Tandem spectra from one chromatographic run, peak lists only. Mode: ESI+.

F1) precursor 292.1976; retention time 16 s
118.0862 : 999
175.1190 : 485
140.0681 : 475
176.0408 : 92
60.0561 : 46
116.0706 : 39
134.0187 : 37
70.0654 : 29
180.0995 : 25
158.0926 : 23
80.9481 : 20
119.0896 : 19
74.0966 : 18
234.9818 : 18
164.0293 : 15
96.9217 : 14
130.0972 : 14
177.0610 : 13

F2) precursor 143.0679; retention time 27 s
84.9598 : 999
120.0236 : 593
102.9703 : 128
97.0076 : 118
143.0676 : 107
85.0285 : 73
125.9862 : 68
102.0130 : 65
79.0181 : 46
103.0543 : 43
78.9972 : 43
72.9374 : 40
97.0648 : 40
60.0448 : 35
134.0392 : 31
118.9679 : 31
98.0601 : 30
113.9636 : 29

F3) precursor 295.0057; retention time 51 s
248.9739 : 999
167.0017 : 396
185.0120 : 379
266.9844 : 352
271.9901 : 292
230.9634 : 279
130.0650 : 243
148.9911 : 220
233.9771 : 106
277.9661 : 68
286.0060 : 67
117.9693 : 59
253.9791 : 59
109.1150 : 49
56.9652 : 44
54.9426 : 41

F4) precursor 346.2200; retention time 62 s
102.0913 : 999
346.2214 : 406
123.1172 : 178
289.8866 : 57
74.9718 : 52

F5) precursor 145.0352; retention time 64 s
122.0191 : 999
84.9598 : 676
121.9661 : 570
145.0351 : 178
62.9294 : 143
102.9702 : 84
118.0650 : 77
97.0075 : 66
103.9554 : 61
136.0349 : 44
125.9862 : 43
104.0085 : 36
78.9972 : 25
120.0235 : 24
135.9818 : 23
56.9652 : 22
120.9807 : 22
71.9521 : 18

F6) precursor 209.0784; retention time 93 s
84.9598 : 999
125.9862 : 188
143.9968 : 188
209.0786 : 174
162.0550 : 142
178.0859 : 140
149.0596 : 133
102.9703 : 92
186.9653 : 90
167.0127 : 75
163.0589 : 40
176.9810 : 39
184.9686 : 36
150.0914 : 29
93.0700 : 23
75.9407 : 21
88.0837 : 20
58.0658 : 19

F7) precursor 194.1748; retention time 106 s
135.0439 : 999
58.0655 : 356
109.9585 : 108
111.9682 : 89
136.0476 : 62
107.0488 : 46
141.9701 : 43
138.0660 : 37
129.9794 : 33
170.9730 : 27
153.0276 : 23
171.0377 : 23
176.0708 : 23
108.9606 : 21
71.9521 : 13
89.0596 : 13
112.9783 : 11

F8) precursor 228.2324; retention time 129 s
228.2321 : 999
211.1256 : 162
84.9596 : 102
163.9401 : 78
181.0977 : 72
181.9503 : 61
200.9190 : 53
68.0210 : 45

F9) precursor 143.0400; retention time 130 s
84.9598 : 999
120.0235 : 785
79.0180 : 207
97.0076 : 155
143.0396 : 132
102.9702 : 119
102.0130 : 83
125.9862 : 75
88.0232 : 63
70.0128 : 61
78.9972 : 52
60.9581 : 50
56.9652 : 36
120.9808 : 34
60.9868 : 32
134.0393 : 31
72.9373 : 23
71.9521 : 17

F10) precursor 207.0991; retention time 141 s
84.9597 : 999
125.9862 : 266
143.9968 : 243
207.0988 : 114
102.9701 : 106
167.0129 : 82
190.0319 : 54
184.9690 : 54
120.9810 : 21
162.0074 : 19
174.9856 : 16
149.0601 : 14

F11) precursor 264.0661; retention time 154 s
264.0664 : 999
84.9600 : 177
232.1315 : 62
240.9093 : 59
255.7855 : 51
53.8995 : 33

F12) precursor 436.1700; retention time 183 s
105.0006 : 999
161.0627 : 617
307.1307 : 402
204.1059 : 310
290.1052 : 262
216.0327 : 113
361.1420 : 98
89.0597 : 96
144.0114 : 94
130.0323 : 90
248.8048 : 72
265.8488 : 70
389.9883 : 62
116.0164 : 61
238.7940 : 55
182.2156 : 54
63.9541 : 45

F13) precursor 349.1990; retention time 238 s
349.1985 : 999
138.0216 : 32
58.0656 : 27
331.1886 : 27
291.1554 : 24
131.9328 : 20
256.8980 : 19
140.1424 : 18
346.8919 : 17
62.9827 : 15
70.0480 : 13
54.9244 : 12

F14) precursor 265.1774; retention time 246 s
265.1770 : 999
247.1683 : 62
243.0910 : 58
81.0699 : 57
95.0855 : 45
232.1704 : 44
95.0496 : 35
159.1165 : 35

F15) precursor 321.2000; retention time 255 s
257.1057 : 999
321.2036 : 405
280.1216 : 225
275.1162 : 222
239.0954 : 138
258.1090 : 53
281.1258 : 22
84.9593 : 18
298.1350 : 15
241.9551 : 14

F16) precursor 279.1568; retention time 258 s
279.1562 : 999
204.0444 : 102
218.1906 : 89
84.9597 : 77
260.2014 : 73
95.0852 : 69
109.1010 : 63
246.1850 : 62
81.0699 : 61
67.0547 : 58
198.0807 : 54
149.9916 : 51
69.0700 : 51
70.0657 : 50
80.9478 : 49
217.1601 : 48
232.8784 : 46
119.9829 : 45

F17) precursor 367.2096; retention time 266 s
201.0071 : 999
367.2076 : 456
327.0396 : 291
219.0173 : 263
182.9963 : 217
327.1471 : 126
224.0232 : 120
263.1638 : 92
257.0697 : 87
309.0278 : 86
101.0595 : 86
350.1631 : 73
334.2263 : 71
183.1850 : 69
346.8254 : 59
171.8792 : 58
242.0294 : 54

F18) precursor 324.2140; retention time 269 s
324.2166 : 999
260.9327 : 60
292.2261 : 55
81.0701 : 44
236.8262 : 41
74.9309 : 38
240.0984 : 37
122.1202 : 34
219.1852 : 34
226.9639 : 33
53.9705 : 31
51.0541 : 24

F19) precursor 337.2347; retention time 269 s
337.2351 : 999
232.9281 : 36
318.2437 : 26
319.2393 : 21
84.9601 : 19
250.2180 : 15
51.0735 : 13
61.9581 : 11
52.9638 : 11

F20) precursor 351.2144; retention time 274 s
351.2143 : 999
333.2054 : 55
251.1616 : 34
83.9088 : 28
90.9768 : 27
58.9173 : 22

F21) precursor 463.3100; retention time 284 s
285.1844 : 999
267.1740 : 494
249.1640 : 199
445.2942 : 146
286.1895 : 134
463.3054 : 54
143.0855 : 52
85.0650 : 43
252.1503 : 43
173.0961 : 38
209.1325 : 35
207.1148 : 32
268.1797 : 31
113.0597 : 29
387.2554 : 29
378.3228 : 28
458.2772 : 27
220.1261 : 26

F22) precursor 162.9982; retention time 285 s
100.0243 : 999
121.9578 : 386
139.9820 : 343
118.0349 : 305
123.0403 : 274
82.0139 : 246
140.0300 : 136
80.9451 : 99
80.9315 : 92
141.0508 : 92
116.9661 : 86
140.9724 : 79
107.0855 : 78
139.9688 : 48
121.1011 : 46
81.0700 : 45
93.0698 : 45
114.0403 : 39

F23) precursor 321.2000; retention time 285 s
321.2033 : 999
304.2271 : 157
290.2116 : 40
180.9566 : 33
91.0539 : 32
259.8328 : 29
302.2474 : 28
213.0239 : 27

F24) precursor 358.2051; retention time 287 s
335.1888 : 999
317.1782 : 759
358.2042 : 321
353.1999 : 96
336.1926 : 68
318.1819 : 63
56.9652 : 53
349.2029 : 28
142.1594 : 17
333.1742 : 15
277.2151 : 13
277.1096 : 12
118.9231 : 11

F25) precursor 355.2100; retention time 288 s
355.2083 : 999
308.8986 : 143
218.8677 : 87
258.8626 : 82
276.8753 : 51
219.8666 : 33
331.9163 : 26
343.4142 : 23

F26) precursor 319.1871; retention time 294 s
319.1878 : 999
213.0798 : 143
272.8545 : 59
231.0907 : 38
301.2132 : 35
302.9604 : 34
258.3040 : 33
236.0966 : 31
216.1115 : 29
83.0854 : 27

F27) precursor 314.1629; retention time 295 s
84.9597 : 999
273.1364 : 575
291.1474 : 460
314.1636 : 206
102.9701 : 97
164.0707 : 86
97.1011 : 44
255.1274 : 40
69.0701 : 39
245.1431 : 39
56.9654 : 37
95.0851 : 33
120.9812 : 32
83.0856 : 31
81.0699 : 29
125.9867 : 28
305.1649 : 25
273.0886 : 21

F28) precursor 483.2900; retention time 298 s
483.2930 : 999
337.2045 : 347
319.1945 : 230
360.2225 : 86
389.7746 : 45
206.0720 : 43
114.0909 : 42
215.0367 : 41
170.0821 : 41
141.8672 : 41
437.7904 : 40
51.0369 : 29

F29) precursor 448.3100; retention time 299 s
448.3054 : 999
302.2482 : 436
370.1917 : 106
195.1665 : 76
289.2133 : 67
88.1255 : 63

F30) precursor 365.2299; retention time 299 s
365.2302 : 999
206.9281 : 97
301.1320 : 75
123.1171 : 55
178.9001 : 54
308.2227 : 53

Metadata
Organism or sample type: Mus musculus
Acquired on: Q Exactive
Extract: methanol-water (4:1)
Method: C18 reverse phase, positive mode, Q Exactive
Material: serum
Strain: C57BL/6N
Treatment: sleep deprivation
Study: ONR Primary - plasma
Repository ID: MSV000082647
